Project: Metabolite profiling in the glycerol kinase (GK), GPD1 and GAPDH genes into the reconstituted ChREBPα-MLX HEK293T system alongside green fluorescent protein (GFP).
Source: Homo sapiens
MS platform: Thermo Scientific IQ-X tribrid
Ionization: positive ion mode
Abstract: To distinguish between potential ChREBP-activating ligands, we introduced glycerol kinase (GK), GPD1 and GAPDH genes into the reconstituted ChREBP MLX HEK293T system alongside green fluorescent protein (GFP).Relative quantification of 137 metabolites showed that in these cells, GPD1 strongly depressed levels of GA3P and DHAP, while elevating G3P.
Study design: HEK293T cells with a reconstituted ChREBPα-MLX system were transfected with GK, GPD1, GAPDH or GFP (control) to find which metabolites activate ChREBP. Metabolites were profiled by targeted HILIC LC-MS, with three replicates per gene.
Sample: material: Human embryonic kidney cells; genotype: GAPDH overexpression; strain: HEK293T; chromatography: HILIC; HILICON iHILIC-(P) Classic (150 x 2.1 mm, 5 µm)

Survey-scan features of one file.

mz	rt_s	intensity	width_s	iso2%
706.371	593	4.2e5	9	-
823.597	593	3.5e5	8	-
823.931	593	2.5e5	8	-
706.514	593	2.1e5	9	-
823.430	593	2.1e5	9	-
651.116	593	2.1e5	8	19
617.699	593	1.9e5	9	-
705.798	593	1.8e5	9	-
706.658	593	1.5e5	9	-
635.142	593	1.1e5	8	-
287.028	593	1.1e5	9	-
163.098	593	8.8e4	16	-
139.098	593	8.7e4	16	-
988.315	593	7.9e4	8	-
988.115	593	6.8e4	9	-
355.020	593	6.2e4	6	-
231.061	593	5.0e4	8	-
988.716	593	4.4e4	6	-
271.054	593	3.6e4	8	-
304.162	593	3.4e4	8	-
250.051	594	3.2e5	19	10
823.262	594	8.6e4	9	-
484.118	594	8.5e4	8	-
824.265	594	7.4e4	9	-
618.576	594	6.8e4	12	-
987.913	594	5.8e4	8	-
988.516	594	5.0e4	8	-
276.156	594	3.6e4	8	-
258.151	596	8.9e4	9	-
234.077	596	7.2e4	20	-
948.461	596	4.1e4	8	-
948.713	596	4.0e4	9	-
746.100	597	3.4e5	8	7
394.129	597	1.1e5	9	-
286.033	597	4.4e4	8	-
279.687	599	3.3e5	12	-
134.118	599	2.5e5	12	-
248.077	599	9.7e4	8	-
297.057	599	8.5e4	8	-
100.024	599	4.7e4	19	-
380.113	601	5.2e5	8	-
274.041	601	3.9e5	8	11
123.040	601	3.5e5	20	15
215.017	601	3.4e5	8	-
407.032	601	3.1e5	8	-
260.186	601	1.1e5	19	-
226.181	601	1.0e5	19	-
444.988	601	8.0e4	6	-
467.998	601	7.8e4	9	-
272.008	601	7.4e4	8	-
312.981	601	4.9e4	9	-
210.061	601	4.5e4	8	-
293.987	601	4.3e4	9	-
338.031	601	3.7e4	9	-
429.014	601	3.4e4	6	-
277.032	602	7.3e4	8	-
252.973	602	5.7e4	11	-
268.946	602	4.9e4	11	-
277.095	602	3.6e4	19	-
259.022	604	1.6e5	8	-
166.073	604	5.1e4	9	-
451.150	605	9.4e4	13	-
161.129	605	6.6e4	13	-
414.101	605	4.2e4	8	-
709.936	607	1.4e5	11	-
710.079	607	1.3e5	11	-
710.222	607	1.2e5	11	-
709.793	607	1.1e5	9	-
372.036	607	1.1e5	9	-
621.320	607	6.6e4	8	-
710.366	607	6.5e4	14	-
621.445	607	5.6e4	9	-
621.696	607	5.4e4	5	-
698.973	607	4.2e4	9	-
827.923	607	3.8e4	9	-
621.571	607	3.5e4	9	-
310.009	608	7.3e4	8	-
828.091	608	6.2e4	9	-
709.649	608	4.7e4	9	-
524.956	610	6.0e5	8	17
523.973	610	2.6e5	9	-
990.914	610	1.5e5	8	25
97.991	610	1.2e5	11	-
139.018	610	8.6e4	20	-
968.945	610	7.1e4	8	-
141.051	610	6.1e4	20	-
439.157	610	4.4e4	8	-
149.024	610	4.4e4	215	-
563.950	610	3.7e4	8	-
606.085	611	5.4e5	8	4
547.973	611	3.3e5	8	19
239.139	611	1.6e5	109	-
522.932	611	1.2e5	13	-
310.202	611	7.4e4	184	-
928.000	611	7.3e4	8	-
604.923	611	5.4e4	11	-
544.902	611	5.2e4	11	-
985.971	611	3.4e4	6	-
528.928	611	3.3e4	9	-
340.064	613	8.4e4	11	-
257.150	613	4.2e4	49	-
400.245	613	4.2e4	78	-
969.051	613	3.9e4	11	-
104.110	615	4.2e4	13	-
185.092	615	3.3e4	349	-
205.155	616	5.5e5	13	-
306.077	616	1.6e5	16	-
425.141	616	6.1e4	8	-
366.097	616	3.9e4	8	-
969.338	616	3.7e4	11	-
266.056	618	7.8e4	13	-
383.129	618	6.7e4	11	-
775.213	618	5.8e4	8	-
144.102	618	4.0e4	11	-
250.051	619	2.4e5	13	-
171.138	619	1.8e5	349	-
188.116	619	1.7e5	8	-
125.071	619	1.4e5	221	-
212.165	619	1.3e5	185	-
194.118	619	1.2e5	190	-
76.076	619	1.2e5	13	-
375.225	619	9.4e4	8	-
101.071	619	6.8e4	184	-
167.082	619	6.1e4	153	-
101.107	619	4.9e4	31	-
90.055	621	3.4e5	121	-
83.060	621	3.0e5	123	-
188.176	621	2.6e5	9	-
289.238	621	2.6e5	213	-
99.055	621	2.1e5	179	-
156.077	621	1.9e5	13	-
208.170	621	1.9e5	357	-
86.060	621	1.7e5	72	-
190.108	621	1.7e5	86	-
88.076	621	1.5e5	315	-
202.181	621	1.3e5	314	-
194.154	621	1.2e5	166	-
95.060	621	1.2e5	312	-
279.094	621	1.2e5	179	-
371.316	621	9.9e4	212	-
172.153	621	9.1e4	240	-
207.124	621	8.5e4	91	-
587.970	621	7.5e4	8	-
150.055	621	7.2e4	125	-
250.082	621	6.4e4	11	-
117.066	621	6.2e4	176	-
234.077	621	6.0e4	13	-
226.144	621	5.9e4	187	-
609.940	621	5.7e4	8	-
195.123	621	5.5e4	184	-
845.442	621	4.9e4	6	-
241.155	621	4.9e4	120	-
151.097	621	4.8e4	123	-
251.175	621	4.5e4	11	-
421.174	621	4.5e4	9	-
789.079	621	4.3e4	6	-
127.087	621	4.2e4	182	-
240.160	621	4.2e4	139	-
290.269	621	4.2e4	28	-
127.050	621	4.1e4	215	-
411.125	621	4.1e4	6	-
125.107	621	3.8e4	315	-
94.930	621	3.8e4	9	-
138.066	621	3.7e4	312	-
279.160	621	3.7e4	326	-
845.227	621	3.7e4	25	-
209.165	621	3.4e4	185	-
156.139	621	3.4e4	265	-
243.027	622	7.8e4	9	-
251.167	622	7.3e4	24	-
400.942	624	3.6e4	9	-
788.812	626	6.4e4	8	-
344.050	626	5.8e4	8	-
788.946	626	3.5e4	29	-
306.094	627	3.4e5	8	-
378.960	627	9.0e4	10	-
263.088	627	7.1e4	8	-
702.981	627	3.9e4	10	-
718.956	627	3.7e4	10	-
322.993	629	4.4e5	10	-
681.000	629	1.3e5	10	-
823.989	629	1.1e5	8	-
845.298	629	3.7e4	14	-
362.986	629	3.5e4	13	-
505.962	630	5.5e5	9	14
204.033	630	2.0e5	11	-
186.022	630	1.7e5	9	-
232.028	630	1.2e5	9	-
845.959	630	7.9e4	9	-
845.156	630	4.3e4	13	-
788.879	630	4.2e4	22	-
521.948	630	3.9e4	11	-
522.989	630	3.7e4	9	-
341.004	632	4.3e5	11	-
112.051	632	2.0e5	13	-
258.663	632	9.3e4	11	-
358.031	632	4.1e4	9	-
164.128	634	1.4e5	14	-
285.198	635	8.3e4	13	-
287.994	635	3.8e4	8	-
